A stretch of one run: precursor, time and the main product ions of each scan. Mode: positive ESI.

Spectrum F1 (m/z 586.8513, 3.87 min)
-----
133.086 (rel. int. 100)
89.059 (rel. int. 94)
393.205 (rel. int. 38)
177.109 (rel. int. 31)
287.149 (rel. int. 29)
239.147 (rel. int. 25)
243.121 (rel. int. 24)
261.133 (rel. int. 24)
197.130 (rel. int. 17)
283.175 (rel. int. 17)
419.226 (rel. int. 17)
327.201 (rel. int. 17)
331.180 (rel. int. 15)
230.121 (rel. int. 15)
305.168 (rel. int. 14)
328.214 (rel. int. 13)
503.781 (rel. int. 13)
263.138 (rel. int. 13)
-----

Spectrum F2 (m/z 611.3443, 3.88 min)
-----
608.315 (rel. int. 100)
608.817 (rel. int. 59)
89.060 (rel. int. 40)
133.085 (rel. int. 38)
609.316 (rel. int. 33)
437.235 (rel. int. 30)
305.158 (rel. int. 25)
261.130 (rel. int. 16)
609.817 (rel. int. 15)
481.261 (rel. int. 13)
393.199 (rel. int. 11)
415.196 (rel. int. 11)
286.137 (rel. int. 10)
155.068 (rel. int. 10)
276.141 (rel. int. 9)
394.216 (rel. int. 9)
564.267 (rel. int. 9)
600.332 (rel. int. 8)
-----

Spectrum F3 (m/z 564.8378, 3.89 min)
-----
133.085 (rel. int. 100)
89.059 (rel. int. 84)
155.070 (rel. int. 48)
177.114 (rel. int. 37)
287.151 (rel. int. 27)
331.172 (rel. int. 26)
87.044 (rel. int. 22)
239.149 (rel. int. 20)
393.211 (rel. int. 19)
305.155 (rel. int. 19)
437.244 (rel. int. 19)
349.180 (rel. int. 18)
243.121 (rel. int. 18)
175.095 (rel. int. 18)
151.095 (rel. int. 16)
217.105 (rel. int. 15)
111.044 (rel. int. 15)
261.132 (rel. int. 15)
-----

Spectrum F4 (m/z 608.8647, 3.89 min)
-----
133.085 (rel. int. 100)
177.114 (rel. int. 48)
89.059 (rel. int. 45)
349.185 (rel. int. 33)
287.147 (rel. int. 25)
393.205 (rel. int. 24)
605.277 (rel. int. 19)
175.095 (rel. int. 19)
201.113 (rel. int. 17)
607.309 (rel. int. 17)
217.110 (rel. int. 17)
283.167 (rel. int. 16)
526.315 (rel. int. 16)
575.287 (rel. int. 16)
87.044 (rel. int. 15)
305.161 (rel. int. 14)
437.242 (rel. int. 14)
507.728 (rel. int. 13)
-----

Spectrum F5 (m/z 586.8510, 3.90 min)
-----
133.085 (rel. int. 100)
89.059 (rel. int. 72)
177.111 (rel. int. 37)
393.210 (rel. int. 35)
243.118 (rel. int. 31)
261.129 (rel. int. 27)
305.157 (rel. int. 22)
155.070 (rel. int. 18)
437.232 (rel. int. 15)
217.104 (rel. int. 13)
375.199 (rel. int. 13)
195.125 (rel. int. 12)
578.327 (rel. int. 12)
113.059 (rel. int. 12)
525.284 (rel. int. 11)
173.079 (rel. int. 11)
199.098 (rel. int. 11)
131.071 (rel. int. 10)
-----

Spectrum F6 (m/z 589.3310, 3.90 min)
-----
586.302 (rel. int. 100)
586.806 (rel. int. 49)
89.059 (rel. int. 40)
133.085 (rel. int. 37)
587.303 (rel. int. 20)
393.210 (rel. int. 14)
261.130 (rel. int. 8)
305.156 (rel. int. 8)
177.113 (rel. int. 7)
349.186 (rel. int. 7)
587.804 (rel. int. 7)
287.152 (rel. int. 6)
437.234 (rel. int. 6)
243.126 (rel. int. 5)
217.105 (rel. int. 5)
565.289 (rel. int. 5)
195.123 (rel. int. 4)
331.174 (rel. int. 4)
-----

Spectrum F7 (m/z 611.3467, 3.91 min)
-----
133.086 (rel. int. 100)
608.316 (rel. int. 75)
89.060 (rel. int. 72)
177.112 (rel. int. 30)
287.152 (rel. int. 27)
608.813 (rel. int. 26)
283.175 (rel. int. 22)
437.235 (rel. int. 20)
609.323 (rel. int. 20)
243.122 (rel. int. 18)
419.232 (rel. int. 17)
137.057 (rel. int. 14)
195.123 (rel. int. 11)
87.045 (rel. int. 11)
221.137 (rel. int. 11)
175.095 (rel. int. 9)
134.086 (rel. int. 9)
349.185 (rel. int. 9)
-----

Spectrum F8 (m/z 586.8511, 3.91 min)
-----
133.086 (rel. int. 100)
89.059 (rel. int. 86)
177.111 (rel. int. 62)
437.237 (rel. int. 46)
305.156 (rel. int. 35)
349.184 (rel. int. 31)
393.209 (rel. int. 29)
217.102 (rel. int. 25)
481.259 (rel. int. 23)
287.149 (rel. int. 22)
261.129 (rel. int. 20)
283.172 (rel. int. 18)
375.207 (rel. int. 17)
219.125 (rel. int. 16)
306.160 (rel. int. 16)
525.285 (rel. int. 15)
195.122 (rel. int. 15)
131.070 (rel. int. 14)
-----

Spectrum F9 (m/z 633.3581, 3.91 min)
-----
630.328 (rel. int. 100)
630.829 (rel. int. 84)
133.084 (rel. int. 46)
243.120 (rel. int. 32)
631.340 (rel. int. 28)
631.292 (rel. int. 27)
89.059 (rel. int. 25)
437.237 (rel. int. 25)
261.133 (rel. int. 24)
349.179 (rel. int. 19)
393.204 (rel. int. 16)
262.136 (rel. int. 15)
305.155 (rel. int. 13)
95.046 (rel. int. 12)
306.164 (rel. int. 12)
199.096 (rel. int. 11)
611.307 (rel. int. 11)
623.353 (rel. int. 11)
-----

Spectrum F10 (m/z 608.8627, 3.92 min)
-----
133.085 (rel. int. 100)
89.059 (rel. int. 59)
287.151 (rel. int. 24)
177.111 (rel. int. 23)
261.130 (rel. int. 18)
155.067 (rel. int. 17)
393.210 (rel. int. 17)
195.122 (rel. int. 16)
113.059 (rel. int. 15)
349.184 (rel. int. 14)
199.097 (rel. int. 13)
463.257 (rel. int. 11)
437.239 (rel. int. 10)
331.179 (rel. int. 8)
87.047 (rel. int. 8)
89.037 (rel. int. 8)
117.090 (rel. int. 8)
175.099 (rel. int. 8)
-----

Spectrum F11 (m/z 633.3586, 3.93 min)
-----
630.327 (rel. int. 100)
133.084 (rel. int. 91)
630.830 (rel. int. 86)
177.112 (rel. int. 30)
283.179 (rel. int. 28)
349.184 (rel. int. 28)
631.330 (rel. int. 28)
89.059 (rel. int. 25)
437.239 (rel. int. 23)
261.131 (rel. int. 17)
481.263 (rel. int. 16)
393.217 (rel. int. 15)
305.159 (rel. int. 13)
173.077 (rel. int. 12)
111.043 (rel. int. 12)
331.181 (rel. int. 12)
631.826 (rel. int. 11)
239.150 (rel. int. 11)
-----

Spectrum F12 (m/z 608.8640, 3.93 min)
-----
133.085 (rel. int. 100)
89.060 (rel. int. 62)
177.112 (rel. int. 58)
305.158 (rel. int. 27)
437.236 (rel. int. 23)
287.148 (rel. int. 23)
243.121 (rel. int. 22)
175.095 (rel. int. 20)
349.181 (rel. int. 19)
393.214 (rel. int. 19)
481.260 (rel. int. 18)
600.328 (rel. int. 17)
155.069 (rel. int. 15)
239.150 (rel. int. 14)
111.043 (rel. int. 14)
217.107 (rel. int. 14)
419.231 (rel. int. 13)
283.179 (rel. int. 13)
-----

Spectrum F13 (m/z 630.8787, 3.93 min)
-----
133.087 (rel. int. 100)
177.111 (rel. int. 62)
89.060 (rel. int. 48)
349.182 (rel. int. 34)
481.254 (rel. int. 25)
239.148 (rel. int. 25)
327.204 (rel. int. 25)
283.177 (rel. int. 24)
437.232 (rel. int. 23)
393.212 (rel. int. 19)
287.150 (rel. int. 16)
261.127 (rel. int. 15)
346.194 (rel. int. 14)
417.160 (rel. int. 14)
627.778 (rel. int. 14)
605.282 (rel. int. 14)
199.097 (rel. int. 13)
589.312 (rel. int. 13)
-----

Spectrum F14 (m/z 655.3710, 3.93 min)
-----
652.341 (rel. int. 100)
652.846 (rel. int. 66)
89.060 (rel. int. 61)
393.206 (rel. int. 49)
653.334 (rel. int. 41)
133.085 (rel. int. 35)
611.332 (rel. int. 34)
261.130 (rel. int. 33)
305.160 (rel. int. 32)
644.358 (rel. int. 27)
177.114 (rel. int. 26)
589.305 (rel. int. 26)
166.084 (rel. int. 19)
283.110 (rel. int. 18)
288.135 (rel. int. 16)
482.279 (rel. int. 16)
-----

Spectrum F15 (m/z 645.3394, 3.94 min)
-----
611.324 (rel. int. 100)
619.306 (rel. int. 56)
133.085 (rel. int. 45)
619.811 (rel. int. 39)
620.316 (rel. int. 37)
611.818 (rel. int. 34)
177.113 (rel. int. 32)
305.156 (rel. int. 29)
349.186 (rel. int. 26)
393.213 (rel. int. 19)
437.245 (rel. int. 14)
89.057 (rel. int. 12)
261.129 (rel. int. 11)
481.259 (rel. int. 10)
217.106 (rel. int. 10)
612.323 (rel. int. 9)
331.181 (rel. int. 9)
627.304 (rel. int. 9)
-----

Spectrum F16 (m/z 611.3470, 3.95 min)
-----
133.085 (rel. int. 100)
608.319 (rel. int. 97)
89.059 (rel. int. 88)
608.815 (rel. int. 62)
177.112 (rel. int. 29)
609.318 (rel. int. 24)
87.044 (rel. int. 17)
393.207 (rel. int. 16)
437.232 (rel. int. 16)
243.123 (rel. int. 16)
137.058 (rel. int. 13)
261.130 (rel. int. 12)
600.839 (rel. int. 11)
287.149 (rel. int. 11)
199.097 (rel. int. 10)
239.149 (rel. int. 10)
481.260 (rel. int. 9)
327.198 (rel. int. 9)
-----

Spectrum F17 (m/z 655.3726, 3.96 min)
-----
133.086 (rel. int. 100)
652.342 (rel. int. 82)
652.843 (rel. int. 63)
437.239 (rel. int. 43)
653.339 (rel. int. 43)
89.060 (rel. int. 38)
177.111 (rel. int. 26)
349.182 (rel. int. 24)
287.147 (rel. int. 23)
261.129 (rel. int. 19)
393.218 (rel. int. 18)
644.354 (rel. int. 17)
305.157 (rel. int. 17)
481.259 (rel. int. 15)
239.148 (rel. int. 15)
155.067 (rel. int. 14)
243.121 (rel. int. 14)
375.195 (rel. int. 12)
-----

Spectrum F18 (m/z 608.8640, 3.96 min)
-----
133.086 (rel. int. 100)
89.059 (rel. int. 54)
177.112 (rel. int. 30)
287.149 (rel. int. 19)
393.212 (rel. int. 15)
221.135 (rel. int. 14)
349.184 (rel. int. 14)
600.334 (rel. int. 14)
243.121 (rel. int. 13)
327.203 (rel. int. 12)
95.049 (rel. int. 12)
437.227 (rel. int. 12)
305.157 (rel. int. 12)
199.095 (rel. int. 11)
117.091 (rel. int. 10)
331.176 (rel. int. 10)
111.043 (rel. int. 10)
155.071 (rel. int. 10)
-----

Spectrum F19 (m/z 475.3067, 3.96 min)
-----
229.153 (rel. int. 100)
120.082 (rel. int. 68)
70.065 (rel. int. 30)
230.161 (rel. int. 23)
219.146 (rel. int. 10)
72.084 (rel. int. 9)
220.156 (rel. int. 9)
241.080 (rel. int. 7)
247.142 (rel. int. 7)
320.991 (rel. int. 6)
321.137 (rel. int. 6)
307.128 (rel. int. 6)
390.174 (rel. int. 6)
375.211 (rel. int. 6)
-----

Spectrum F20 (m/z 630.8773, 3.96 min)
-----
133.085 (rel. int. 100)
89.060 (rel. int. 73)
177.112 (rel. int. 44)
217.104 (rel. int. 25)
375.202 (rel. int. 21)
437.232 (rel. int. 21)
349.182 (rel. int. 19)
87.043 (rel. int. 19)
195.120 (rel. int. 19)
134.088 (rel. int. 19)
331.176 (rel. int. 17)
155.070 (rel. int. 17)
305.157 (rel. int. 15)
261.128 (rel. int. 15)
622.340 (rel. int. 15)
393.209 (rel. int. 15)
622.849 (rel. int. 14)
243.122 (rel. int. 14)
-----

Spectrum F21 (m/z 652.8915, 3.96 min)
-----
133.087 (rel. int. 100)
89.059 (rel. int. 62)
177.113 (rel. int. 47)
349.185 (rel. int. 31)
283.173 (rel. int. 30)
305.156 (rel. int. 28)
327.198 (rel. int. 26)
525.289 (rel. int. 24)
481.261 (rel. int. 23)
221.107 (rel. int. 18)
243.120 (rel. int. 18)
437.238 (rel. int. 17)
239.150 (rel. int. 17)
261.130 (rel. int. 17)
331.173 (rel. int. 16)
415.257 (rel. int. 16)
195.118 (rel. int. 16)
419.223 (rel. int. 15)
-----

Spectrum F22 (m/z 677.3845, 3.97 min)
-----
674.352 (rel. int. 100)
133.087 (rel. int. 69)
89.059 (rel. int. 66)
675.356 (rel. int. 63)
674.863 (rel. int. 57)
177.112 (rel. int. 53)
611.319 (rel. int. 49)
349.186 (rel. int. 43)
633.341 (rel. int. 35)
666.871 (rel. int. 34)
666.372 (rel. int. 33)
305.155 (rel. int. 32)
287.147 (rel. int. 30)
393.216 (rel. int. 30)
525.283 (rel. int. 29)
622.035 (rel. int. 29)
375.203 (rel. int. 28)
134.088 (rel. int. 28)
-----

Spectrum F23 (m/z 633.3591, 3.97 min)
-----
630.330 (rel. int. 100)
133.085 (rel. int. 74)
630.833 (rel. int. 65)
89.059 (rel. int. 52)
177.111 (rel. int. 30)
631.331 (rel. int. 25)
349.185 (rel. int. 12)
261.133 (rel. int. 11)
622.348 (rel. int. 9)
305.157 (rel. int. 9)
155.070 (rel. int. 9)
437.239 (rel. int. 9)
481.261 (rel. int. 9)
393.210 (rel. int. 9)
243.123 (rel. int. 9)
287.149 (rel. int. 8)
283.173 (rel. int. 7)
217.105 (rel. int. 7)
-----

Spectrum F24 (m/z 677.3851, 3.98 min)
-----
674.357 (rel. int. 100)
133.086 (rel. int. 61)
674.858 (rel. int. 41)
675.362 (rel. int. 35)
177.112 (rel. int. 32)
349.185 (rel. int. 27)
437.234 (rel. int. 23)
393.207 (rel. int. 22)
525.286 (rel. int. 20)
217.108 (rel. int. 20)
89.059 (rel. int. 18)
481.266 (rel. int. 18)
155.069 (rel. int. 15)
287.149 (rel. int. 13)
675.866 (rel. int. 11)
111.044 (rel. int. 10)
99.042 (rel. int. 10)
221.138 (rel. int. 10)
-----

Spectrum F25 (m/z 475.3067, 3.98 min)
-----
229.154 (rel. int. 100)
120.080 (rel. int. 42)
70.065 (rel. int. 18)
219.148 (rel. int. 15)
307.127 (rel. int. 8)
230.154 (rel. int. 7)
290.107 (rel. int. 6)
183.147 (rel. int. 5)
376.220 (rel. int. 5)
72.079 (rel. int. 5)
346.665 (rel. int. 4)
247.140 (rel. int. 4)
-----

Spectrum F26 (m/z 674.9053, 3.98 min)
-----
133.086 (rel. int. 100)
89.060 (rel. int. 41)
177.108 (rel. int. 34)
481.257 (rel. int. 33)
393.203 (rel. int. 21)
305.157 (rel. int. 18)
569.315 (rel. int. 16)
375.193 (rel. int. 16)
349.186 (rel. int. 15)
147.077 (rel. int. 13)
507.292 (rel. int. 13)
239.143 (rel. int. 13)
350.189 (rel. int. 11)
243.122 (rel. int. 11)
666.860 (rel. int. 11)
419.228 (rel. int. 11)
666.374 (rel. int. 11)
221.131 (rel. int. 11)
-----

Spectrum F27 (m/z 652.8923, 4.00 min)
-----
133.085 (rel. int. 100)
89.060 (rel. int. 67)
177.112 (rel. int. 44)
481.266 (rel. int. 29)
437.235 (rel. int. 25)
393.211 (rel. int. 23)
525.286 (rel. int. 20)
199.096 (rel. int. 19)
331.173 (rel. int. 19)
217.103 (rel. int. 18)
644.366 (rel. int. 16)
287.154 (rel. int. 15)
243.124 (rel. int. 15)
261.128 (rel. int. 14)
305.155 (rel. int. 14)
155.069 (rel. int. 14)
87.044 (rel. int. 14)
265.165 (rel. int. 13)
-----

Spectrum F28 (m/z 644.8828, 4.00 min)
-----
133.085 (rel. int. 100)
89.059 (rel. int. 90)
481.261 (rel. int. 42)
177.110 (rel. int. 42)
349.182 (rel. int. 41)
305.155 (rel. int. 40)
261.130 (rel. int. 31)
437.234 (rel. int. 29)
393.209 (rel. int. 21)
525.286 (rel. int. 18)
611.322 (rel. int. 17)
217.104 (rel. int. 16)
375.204 (rel. int. 16)
438.237 (rel. int. 15)
287.148 (rel. int. 15)
619.316 (rel. int. 14)
526.300 (rel. int. 13)
221.137 (rel. int. 13)
-----

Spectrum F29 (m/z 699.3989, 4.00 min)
-----
696.871 (rel. int. 100)
133.085 (rel. int. 96)
696.363 (rel. int. 82)
644.014 (rel. int. 72)
437.236 (rel. int. 48)
697.873 (rel. int. 48)
305.158 (rel. int. 46)
89.059 (rel. int. 44)
697.355 (rel. int. 39)
697.382 (rel. int. 37)
525.290 (rel. int. 35)
349.185 (rel. int. 31)
261.131 (rel. int. 30)
375.198 (rel. int. 30)
569.306 (rel. int. 29)
177.112 (rel. int. 27)
393.212 (rel. int. 27)
688.400 (rel. int. 25)
-----

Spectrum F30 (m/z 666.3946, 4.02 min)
-----
133.085 (rel. int. 100)
89.060 (rel. int. 50)
177.111 (rel. int. 33)
393.211 (rel. int. 32)
305.156 (rel. int. 28)
525.286 (rel. int. 23)
481.262 (rel. int. 23)
437.235 (rel. int. 19)
349.184 (rel. int. 19)
261.132 (rel. int. 18)
663.340 (rel. int. 16)
287.150 (rel. int. 13)
633.839 (rel. int. 13)
131.069 (rel. int. 12)
243.122 (rel. int. 11)
217.102 (rel. int. 11)
331.174 (rel. int. 11)
90.063 (rel. int. 10)
-----

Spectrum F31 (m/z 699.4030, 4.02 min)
-----
133.085 (rel. int. 100)
89.060 (rel. int. 50)
177.111 (rel. int. 39)
696.367 (rel. int. 37)
696.871 (rel. int. 33)
644.009 (rel. int. 33)
155.070 (rel. int. 19)
349.182 (rel. int. 17)
199.093 (rel. int. 15)
697.363 (rel. int. 15)
221.130 (rel. int. 13)
305.156 (rel. int. 12)
87.046 (rel. int. 12)
481.263 (rel. int. 12)
90.062 (rel. int. 12)
419.234 (rel. int. 11)
375.197 (rel. int. 11)
688.897 (rel. int. 11)
-----

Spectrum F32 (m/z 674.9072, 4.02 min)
-----
133.086 (rel. int. 100)
177.112 (rel. int. 33)
89.059 (rel. int. 31)
287.149 (rel. int. 23)
666.372 (rel. int. 20)
349.184 (rel. int. 15)
261.130 (rel. int. 15)
305.158 (rel. int. 14)
437.237 (rel. int. 14)
178.116 (rel. int. 14)
525.291 (rel. int. 13)
327.205 (rel. int. 12)
221.135 (rel. int. 12)
375.199 (rel. int. 11)
331.173 (rel. int. 10)
155.069 (rel. int. 10)
283.179 (rel. int. 10)
481.257 (rel. int. 10)
-----

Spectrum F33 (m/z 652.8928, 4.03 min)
-----
133.086 (rel. int. 100)
89.060 (rel. int. 47)
177.113 (rel. int. 33)
287.150 (rel. int. 14)
221.137 (rel. int. 13)
195.123 (rel. int. 11)
437.239 (rel. int. 10)
327.202 (rel. int. 10)
239.149 (rel. int. 10)
134.089 (rel. int. 10)
331.174 (rel. int. 8)
349.180 (rel. int. 8)
283.172 (rel. int. 8)
90.064 (rel. int. 7)
155.070 (rel. int. 7)
199.096 (rel. int. 7)
175.093 (rel. int. 7)
644.853 (rel. int. 7)
-----

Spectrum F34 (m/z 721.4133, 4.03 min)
-----
133.086 (rel. int. 100)
718.379 (rel. int. 67)
718.884 (rel. int. 50)
349.186 (rel. int. 47)
177.111 (rel. int. 44)
305.161 (rel. int. 41)
89.059 (rel. int. 39)
719.398 (rel. int. 32)
437.234 (rel. int. 30)
393.208 (rel. int. 28)
710.406 (rel. int. 25)
134.088 (rel. int. 25)
655.358 (rel. int. 22)
525.290 (rel. int. 20)
175.095 (rel. int. 19)
309.191 (rel. int. 18)
677.365 (rel. int. 18)
261.129 (rel. int. 18)
-----

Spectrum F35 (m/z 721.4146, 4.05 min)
-----
133.085 (rel. int. 100)
718.379 (rel. int. 38)
719.393 (rel. int. 29)
371.229 (rel. int. 27)
177.110 (rel. int. 26)
327.207 (rel. int. 24)
89.060 (rel. int. 24)
718.884 (rel. int. 23)
415.250 (rel. int. 19)
221.137 (rel. int. 19)
710.895 (rel. int. 17)
261.128 (rel. int. 17)
305.156 (rel. int. 16)
349.191 (rel. int. 14)
283.175 (rel. int. 13)
719.894 (rel. int. 12)
331.176 (rel. int. 12)
137.059 (rel. int. 10)
-----

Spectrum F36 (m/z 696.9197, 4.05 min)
-----
133.085 (rel. int. 100)
89.060 (rel. int. 45)
177.112 (rel. int. 21)
481.264 (rel. int. 21)
283.174 (rel. int. 21)
375.202 (rel. int. 16)
173.079 (rel. int. 12)
305.154 (rel. int. 12)
134.089 (rel. int. 11)
199.097 (rel. int. 10)
525.287 (rel. int. 10)
131.070 (rel. int. 9)
349.178 (rel. int. 9)
688.883 (rel. int. 9)
463.249 (rel. int. 9)
243.121 (rel. int. 8)
287.149 (rel. int. 8)
254.146 (rel. int. 8)
-----

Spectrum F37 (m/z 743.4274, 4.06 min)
-----
740.394 (rel. int. 100)
133.086 (rel. int. 75)
177.109 (rel. int. 62)
740.906 (rel. int. 50)
89.059 (rel. int. 37)
481.263 (rel. int. 25)
221.144 (rel. int. 25)
732.413 (rel. int. 20)
677.879 (rel. int. 19)
438.232 (rel. int. 18)
437.245 (rel. int. 17)
199.095 (rel. int. 16)
95.048 (rel. int. 16)
643.999 (rel. int. 15)
347.171 (rel. int. 14)
741.402 (rel. int. 14)
613.335 (rel. int. 14)
90.065 (rel. int. 14)
-----

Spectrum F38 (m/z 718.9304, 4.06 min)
-----
133.085 (rel. int. 100)
89.059 (rel. int. 42)
177.113 (rel. int. 28)
221.137 (rel. int. 19)
327.198 (rel. int. 18)
87.045 (rel. int. 18)
710.382 (rel. int. 17)
283.170 (rel. int. 16)
305.155 (rel. int. 15)
131.073 (rel. int. 14)
287.148 (rel. int. 13)
437.233 (rel. int. 12)
507.285 (rel. int. 12)
261.129 (rel. int. 11)
654.042 (rel. int. 10)
349.196 (rel. int. 10)
710.916 (rel. int. 9)
328.203 (rel. int. 8)
-----

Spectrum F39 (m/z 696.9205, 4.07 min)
-----
133.085 (rel. int. 100)
177.111 (rel. int. 66)
89.059 (rel. int. 44)
87.043 (rel. int. 19)
331.176 (rel. int. 15)
688.387 (rel. int. 15)
283.177 (rel. int. 14)
239.151 (rel. int. 13)
134.088 (rel. int. 12)
569.326 (rel. int. 12)
375.202 (rel. int. 11)
155.070 (rel. int. 11)
393.210 (rel. int. 11)
481.261 (rel. int. 11)
371.223 (rel. int. 11)
175.095 (rel. int. 10)
463.254 (rel. int. 9)
688.885 (rel. int. 9)
-----

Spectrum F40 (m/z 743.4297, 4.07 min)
-----
133.086 (rel. int. 100)
177.111 (rel. int. 96)
740.400 (rel. int. 80)
741.394 (rel. int. 66)
732.418 (rel. int. 46)
644.004 (rel. int. 46)
740.926 (rel. int. 46)
393.207 (rel. int. 40)
740.896 (rel. int. 40)
331.178 (rel. int. 36)
89.061 (rel. int. 36)
305.159 (rel. int. 34)
481.262 (rel. int. 34)
696.834 (rel. int. 29)
265.170 (rel. int. 26)
437.234 (rel. int. 26)
283.171 (rel. int. 26)
419.227 (rel. int. 26)
-----

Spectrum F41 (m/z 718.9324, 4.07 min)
-----
133.085 (rel. int. 100)
710.396 (rel. int. 51)
177.112 (rel. int. 44)
89.059 (rel. int. 42)
710.899 (rel. int. 25)
525.285 (rel. int. 19)
283.174 (rel. int. 19)
261.128 (rel. int. 17)
175.099 (rel. int. 16)
349.182 (rel. int. 16)
393.211 (rel. int. 16)
243.124 (rel. int. 15)
415.252 (rel. int. 15)
569.317 (rel. int. 15)
481.255 (rel. int. 14)
217.102 (rel. int. 13)
463.258 (rel. int. 13)
305.158 (rel. int. 12)
-----

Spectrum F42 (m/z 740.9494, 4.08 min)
-----
133.086 (rel. int. 100)
177.111 (rel. int. 51)
89.058 (rel. int. 24)
375.200 (rel. int. 19)
481.274 (rel. int. 18)
327.196 (rel. int. 16)
265.167 (rel. int. 14)
87.045 (rel. int. 12)
644.017 (rel. int. 12)
645.007 (rel. int. 12)
525.302 (rel. int. 11)
622.026 (rel. int. 11)
711.393 (rel. int. 11)
107.070 (rel. int. 10)
459.283 (rel. int. 10)
195.122 (rel. int. 10)
155.072 (rel. int. 10)
697.338 (rel. int. 10)
-----

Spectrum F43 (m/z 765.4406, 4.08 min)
-----
133.085 (rel. int. 100)
754.437 (rel. int. 77)
177.111 (rel. int. 63)
762.402 (rel. int. 61)
762.941 (rel. int. 60)
89.061 (rel. int. 60)
763.444 (rel. int. 52)
393.206 (rel. int. 51)
175.093 (rel. int. 47)
639.130 (rel. int. 34)
525.292 (rel. int. 32)
711.406 (rel. int. 31)
644.003 (rel. int. 30)
-----

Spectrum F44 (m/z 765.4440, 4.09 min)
-----
177.112 (rel. int. 100)
133.087 (rel. int. 80)
762.404 (rel. int. 45)
89.059 (rel. int. 42)
134.089 (rel. int. 32)
525.282 (rel. int. 28)
718.348 (rel. int. 27)
762.913 (rel. int. 26)
763.460 (rel. int. 25)
481.260 (rel. int. 24)
763.411 (rel. int. 24)
754.418 (rel. int. 22)
261.136 (rel. int. 21)
437.234 (rel. int. 21)
87.043 (rel. int. 21)
327.199 (rel. int. 20)
305.160 (rel. int. 20)
415.253 (rel. int. 19)
-----

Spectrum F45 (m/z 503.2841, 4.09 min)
-----
501.588 (rel. int. 100)
133.085 (rel. int. 75)
481.263 (rel. int. 66)
89.058 (rel. int. 54)
393.206 (rel. int. 42)
437.234 (rel. int. 34)
205.048 (rel. int. 34)
232.130 (rel. int. 31)
501.265 (rel. int. 30)
87.043 (rel. int. 29)
305.153 (rel. int. 28)
217.107 (rel. int. 27)
177.113 (rel. int. 24)
432.889 (rel. int. 23)
-----

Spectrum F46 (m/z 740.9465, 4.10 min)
-----
133.085 (rel. int. 100)
177.110 (rel. int. 73)
89.060 (rel. int. 48)
732.416 (rel. int. 42)
525.286 (rel. int. 32)
327.194 (rel. int. 20)
199.095 (rel. int. 19)
221.137 (rel. int. 18)
243.122 (rel. int. 17)
175.098 (rel. int. 17)
265.163 (rel. int. 17)
305.157 (rel. int. 17)
437.230 (rel. int. 17)
569.322 (rel. int. 16)
155.069 (rel. int. 14)
69.033 (rel. int. 14)
287.148 (rel. int. 13)
733.414 (rel. int. 13)
-----

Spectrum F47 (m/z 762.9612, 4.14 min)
-----
133.085 (rel. int. 100)
177.114 (rel. int. 74)
89.060 (rel. int. 62)
140.067 (rel. int. 24)
463.247 (rel. int. 18)
87.045 (rel. int. 16)
327.206 (rel. int. 14)
393.200 (rel. int. 12)
437.242 (rel. int. 11)
261.137 (rel. int. 11)
754.426 (rel. int. 11)
489.072 (rel. int. 10)
660.342 (rel. int. 10)
199.098 (rel. int. 10)
221.136 (rel. int. 10)
313.163 (rel. int. 10)
582.323 (rel. int. 10)
697.354 (rel. int. 9)
-----

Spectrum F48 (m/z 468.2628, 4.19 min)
-----
344.175 (rel. int. 100)
343.163 (rel. int. 25)
345.172 (rel. int. 22)
285.158 (rel. int. 15)
156.079 (rel. int. 7)
346.178 (rel. int. 7)
110.070 (rel. int. 6)
314.106 (rel. int. 5)
301.158 (rel. int. 4)
180.103 (rel. int. 4)
-----

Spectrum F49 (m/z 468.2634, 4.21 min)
-----
344.173 (rel. int. 100)
345.177 (rel. int. 36)
285.158 (rel. int. 28)
343.164 (rel. int. 22)
211.120 (rel. int. 11)
120.080 (rel. int. 7)
271.142 (rel. int. 6)
80.948 (rel. int. 5)
110.073 (rel. int. 5)
-----

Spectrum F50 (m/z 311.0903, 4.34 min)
-----
156.077 (rel. int. 100)
108.044 (rel. int. 71)
92.049 (rel. int. 56)
156.011 (rel. int. 25)
154.060 (rel. int. 21)
141.052 (rel. int. 11)
173.058 (rel. int. 10)
155.068 (rel. int. 7)
157.080 (rel. int. 6)
245.104 (rel. int. 6)
93.053 (rel. int. 6)
109.047 (rel. int. 5)
218.024 (rel. int. 5)
65.038 (rel. int. 5)
230.079 (rel. int. 5)
124.050 (rel. int. 4)
80.049 (rel. int. 4)
127.050 (rel. int. 3)
-----

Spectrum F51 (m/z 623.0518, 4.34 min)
-----
540.005 (rel. int. 100)
558.017 (rel. int. 35)
477.990 (rel. int. 32)
455.987 (rel. int. 19)
393.972 (rel. int. 17)
475.994 (rel. int. 14)
415.972 (rel. int. 14)
541.008 (rel. int. 12)
413.976 (rel. int. 10)
331.954 (rel. int. 6)
351.961 (rel. int. 6)
-----

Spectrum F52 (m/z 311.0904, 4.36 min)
-----
156.076 (rel. int. 100)
108.044 (rel. int. 68)
92.049 (rel. int. 56)
156.010 (rel. int. 28)
173.057 (rel. int. 18)
154.060 (rel. int. 14)
141.053 (rel. int. 12)
155.067 (rel. int. 8)
127.050 (rel. int. 7)
245.103 (rel. int. 6)
126.066 (rel. int. 5)
218.021 (rel. int. 5)
109.045 (rel. int. 5)
93.054 (rel. int. 5)
125.056 (rel. int. 4)
99.054 (rel. int. 3)
80.049 (rel. int. 3)
157.079 (rel. int. 3)
-----

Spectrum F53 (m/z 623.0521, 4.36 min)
-----
540.007 (rel. int. 100)
477.990 (rel. int. 31)
558.017 (rel. int. 30)
475.994 (rel. int. 17)
455.988 (rel. int. 14)
393.971 (rel. int. 14)
415.974 (rel. int. 12)
541.006 (rel. int. 11)
413.979 (rel. int. 9)
351.961 (rel. int. 5)
331.954 (rel. int. 5)
559.020 (rel. int. 5)
457.983 (rel. int. 5)
478.985 (rel. int. 4)
-----

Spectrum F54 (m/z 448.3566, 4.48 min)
-----
430.332 (rel. int. 100)
128.070 (rel. int. 35)
431.337 (rel. int. 29)
255.213 (rel. int. 9)
161.132 (rel. int. 6)
274.224 (rel. int. 5)
147.114 (rel. int. 4)
432.348 (rel. int. 3)
273.223 (rel. int. 3)
112.989 (rel. int. 3)
84.046 (rel. int. 3)
262.151 (rel. int. 3)
256.207 (rel. int. 2)
110.077 (rel. int. 2)
156.073 (rel. int. 2)
433.335 (rel. int. 2)
-----

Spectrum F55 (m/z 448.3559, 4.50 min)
-----
430.331 (rel. int. 100)
128.070 (rel. int. 46)
431.337 (rel. int. 25)
432.335 (rel. int. 7)
129.074 (rel. int. 7)
273.227 (rel. int. 5)
404.294 (rel. int. 5)
116.070 (rel. int. 4)
140.106 (rel. int. 3)
149.130 (rel. int. 3)
135.114 (rel. int. 3)
-----

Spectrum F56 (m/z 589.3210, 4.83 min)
-----
465.225 (rel. int. 100)
464.217 (rel. int. 95)
466.230 (rel. int. 46)
348.208 (rel. int. 28)
421.234 (rel. int. 24)
467.233 (rel. int. 16)
406.209 (rel. int. 14)
349.209 (rel. int. 13)
447.205 (rel. int. 11)
299.139 (rel. int. 10)
422.237 (rel. int. 10)
346.190 (rel. int. 9)
392.196 (rel. int. 9)
405.207 (rel. int. 7)
333.183 (rel. int. 7)
407.222 (rel. int. 6)
394.196 (rel. int. 6)
301.155 (rel. int. 6)
-----

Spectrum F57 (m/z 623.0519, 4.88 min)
-----
540.006 (rel. int. 100)
477.990 (rel. int. 36)
558.018 (rel. int. 31)
475.992 (rel. int. 23)
393.969 (rel. int. 18)
455.987 (rel. int. 16)
413.977 (rel. int. 14)
415.975 (rel. int. 11)
541.008 (rel. int. 10)
331.955 (rel. int. 9)
457.984 (rel. int. 7)
289.940 (rel. int. 6)
353.955 (rel. int. 6)
-----

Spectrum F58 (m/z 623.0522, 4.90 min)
-----
540.007 (rel. int. 100)
477.988 (rel. int. 38)
558.017 (rel. int. 27)
475.993 (rel. int. 21)
393.971 (rel. int. 18)
413.976 (rel. int. 15)
455.986 (rel. int. 14)
541.011 (rel. int. 10)
351.960 (rel. int. 8)
331.953 (rel. int. 8)
415.974 (rel. int. 7)
457.983 (rel. int. 7)
289.946 (rel. int. 4)
395.966 (rel. int. 4)
-----

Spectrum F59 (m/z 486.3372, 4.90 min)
-----
468.315 (rel. int. 100)
450.302 (rel. int. 55)
469.309 (rel. int. 28)
432.292 (rel. int. 16)
451.294 (rel. int. 13)
209.083 (rel. int. 9)
452.295 (rel. int. 9)
443.142 (rel. int. 8)
-----

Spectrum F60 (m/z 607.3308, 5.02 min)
-----
166.085 (rel. int. 100)
291.171 (rel. int. 35)
148.075 (rel. int. 27)
273.159 (rel. int. 23)
167.089 (rel. int. 18)
274.164 (rel. int. 9)
303.171 (rel. int. 7)
357.145 (rel. int. 5)
304.176 (rel. int. 5)
359.106 (rel. int. 5)
306.144 (rel. int. 4)
605.273 (rel. int. 4)
223.060 (rel. int. 4)
-----

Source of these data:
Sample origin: Homo sapiens
MS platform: maXis
Study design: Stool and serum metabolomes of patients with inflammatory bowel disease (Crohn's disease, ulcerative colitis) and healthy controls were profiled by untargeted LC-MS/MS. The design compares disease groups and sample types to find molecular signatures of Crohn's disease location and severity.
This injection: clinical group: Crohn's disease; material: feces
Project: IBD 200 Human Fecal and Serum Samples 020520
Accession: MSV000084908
